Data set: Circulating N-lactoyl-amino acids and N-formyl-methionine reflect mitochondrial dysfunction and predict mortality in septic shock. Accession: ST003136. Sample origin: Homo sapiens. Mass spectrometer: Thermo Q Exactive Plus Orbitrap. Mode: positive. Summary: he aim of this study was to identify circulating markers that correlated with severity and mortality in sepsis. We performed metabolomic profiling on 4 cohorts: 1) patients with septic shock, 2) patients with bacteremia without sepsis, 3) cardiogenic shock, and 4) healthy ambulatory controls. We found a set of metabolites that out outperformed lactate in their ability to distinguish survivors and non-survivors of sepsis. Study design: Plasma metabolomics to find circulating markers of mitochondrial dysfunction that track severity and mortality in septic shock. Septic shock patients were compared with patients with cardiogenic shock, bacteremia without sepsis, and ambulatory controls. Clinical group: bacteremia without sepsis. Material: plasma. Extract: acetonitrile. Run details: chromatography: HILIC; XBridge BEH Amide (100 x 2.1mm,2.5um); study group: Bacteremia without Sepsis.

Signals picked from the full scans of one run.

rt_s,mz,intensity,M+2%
288,429.058,1.1e5,-
288,241.079,1.0e5,-
288,384.126,9.9e4,-
288,147.076,9.0e4,-
288,194.045,8.2e4,-
288,160.037,6.9e4,-
288,170.092,5.7e4,-
288,222.097,5.0e4,-
288,94.065,4.9e4,-
290,407.075,5.9e5,-
290,390.105,5.4e5,-
290,509.177,5.1e5,-
290,372.066,5.1e5,-
290,386.156,4.3e5,-
290,245.948,1.5e5,-
290,118.069,1.4e5,-
290,159.113,1.3e5,-
290,406.079,1.2e5,-
290,577.087,1.2e5,-
290,196.108,1.0e5,-
290,409.076,8.7e4,-
290,212.114,8.0e4,-
290,135.080,6.2e4,-
290,190.107,5.7e4,-
290,115.087,5.5e4,-
291,345.129,7.9e5,-
291,152.071,6.2e5,-
291,110.060,3.7e5,-
291,118.101,3.6e5,-
291,328.103,3.4e5,-
291,136.043,2.3e5,-
291,188.103,1.8e5,-
291,894.940,1.7e5,-
291,201.984,1.3e5,-
291,110.071,6.3e4,-
291,538.098,5.4e4,-
292,483.143,8.9e5,-
292,72.082,8.3e5,-
292,366.058,6.4e5,-
292,72.083,4.6e5,-
292,118.073,3.5e5,-
292,74.024,2.9e5,-
292,157.097,2.3e5,-
292,72.084,2.2e5,-
292,118.098,1.5e5,-
292,96.081,1.3e5,-
292,170.079,1.3e5,-
292,72.060,1.2e5,-
292,155.082,1.0e5,-
292,118.061,7.7e4,-
292,522.003,3.4e4,-
293,158.067,9.5e5,-
293,118.130,5.4e5,-
293,162.050,5.0e5,-
293,234.027,3.9e5,-
293,160.097,3.1e5,-
293,118.100,3.0e5,-
293,291.085,2.9e5,-
293,212.103,2.1e5,-
293,588.993,1.5e5,-
293,236.022,1.5e5,-
293,307.096,1.3e5,-
293,313.067,1.1e5,-
293,115.061,1.0e5,-
293,118.066,1.0e5,-
293,98.035,9.5e4,-
293,133.097,8.9e4,-
293,275.053,8.7e4,-
293,337.109,7.5e4,-
293,92.037,7.0e4,-
293,299.021,6.3e4,-
293,758.568,5.8e4,-
293,198.021,5.5e4,-
293,181.046,5.3e4,-
293,112.051,5.3e4,-
294,398.033,7.3e5,-
294,420.015,5.5e5,-
294,523.048,5.2e5,-
294,273.018,3.3e5,-
294,316.982,3.2e5,-
294,218.092,2.9e5,-
294,130.050,2.9e5,-
294,441.997,2.9e5,-
294,475.064,2.8e5,-
294,129.066,2.8e5,-
294,545.030,2.7e5,-
294,295.000,2.2e5,-
294,463.979,2.0e5,-
294,493.130,2.0e5,-
294,99.067,1.9e5,-
294,108.011,1.8e5,-
294,251.037,1.7e5,-
294,120.102,1.3e5,-
294,337.142,1.3e5,-
294,301.118,1.2e5,-
294,610.976,1.2e5,-
294,328.067,1.2e5,-
294,167.048,1.1e5,-
294,188.128,1.1e5,-
294,127.021,1.0e5,-
294,163.978,9.1e4,-
294,360.112,8.6e4,-
294,258.170,8.6e4,-
294,143.049,7.8e4,-
294,187.071,7.1e4,-
294,477.213,6.8e4,-
294,286.092,6.4e4,-
294,408.179,6.1e4,-
294,191.139,5.7e4,-
294,453.082,5.6e4,-
294,327.046,5.2e4,-
294,103.050,4.8e4,-
294,188.092,4.8e4,-
294,143.082,4.6e4,-
294,479.953,4.6e4,-
295,381.106,5.0e5,-
295,145.134,4.7e5,-
295,85.028,3.0e5,-
295,332.110,2.3e5,-
295,397.080,2.2e5,-
295,104.082,1.5e5,-
295,338.130,1.2e5,-
295,203.064,1.1e5,-
295,321.153,8.9e4,-
295,286.107,8.4e4,-
295,354.077,8.0e4,-
295,332.956,7.8e4,-
295,245.124,4.8e4,-
297,114.055,9.2e5,-
297,300.175,7.0e5,-
297,86.060,3.7e5,-
297,350.049,3.4e5,-
297,132.066,3.3e5,-
297,185.960,2.1e5,-
297,171.076,1.9e5,-
297,497.046,1.5e5,-
297,279.084,1.5e5,-
297,408.008,1.0e5,-
297,171.982,9.0e4,-
297,360.127,8.5e4,-
297,199.181,5.4e4,-
297,189.031,3.8e4,-
297,172.097,3.7e4,-
298,196.023,7.7e5,-
298,208.140,4.6e5,-
298,205.121,4.1e5,-
298,104.992,4.0e5,-
298,128.953,3.3e5,-
298,244.111,2.6e5,-
298,210.161,1.9e5,-
298,159.970,1.3e5,-
298,169.067,1.1e5,-
298,195.121,6.5e4,-
299,206.136,8.9e5,-
299,147.121,1.4e5,-
299,245.098,1.0e5,-
299,174.113,6.9e4,-
299,327.008,4.8e4,-
300,141.066,7.8e5,-
300,246.095,7.6e5,-
300,167.031,5.7e5,-
300,252.115,4.4e5,-
300,174.050,3.9e5,-
300,168.063,3.7e5,-
300,430.161,2.0e5,-
300,230.152,1.5e5,-
300,386.124,1.4e5,-
300,95.060,1.3e5,-
300,107.967,9.3e4,-
300,572.235,8.2e4,-
301,175.108,6.8e5,-
301,233.063,6.7e5,-
301,137.071,5.6e5,-
301,203.041,5.4e5,-
301,251.137,5.3e5,-
301,116.056,5.3e5,-
301,208.094,4.4e5,-
301,188.176,3.9e5,-
301,116.111,3.0e5,-
301,197.090,2.7e5,-
301,413.083,2.5e5,-
301,116.086,2.1e5,-
301,419.103,2.1e5,-
301,359.135,1.9e5,-
301,286.119,1.9e5,-
301,501.198,1.6e5,-
301,288.086,1.5e5,-
301,289.071,1.4e5,-
301,116.089,1.3e5,-
301,799.840,1.1e5,-
301,232.011,1.1e5,-
301,261.076,7.9e4,-
301,334.137,7.7e4,-
301,265.116,7.4e4,-
303,195.074,6.7e5,-
303,134.092,4.4e5,-
303,359.124,4.1e5,-
303,309.035,1.9e5,-
303,98.060,1.9e5,-
303,200.035,1.7e5,-
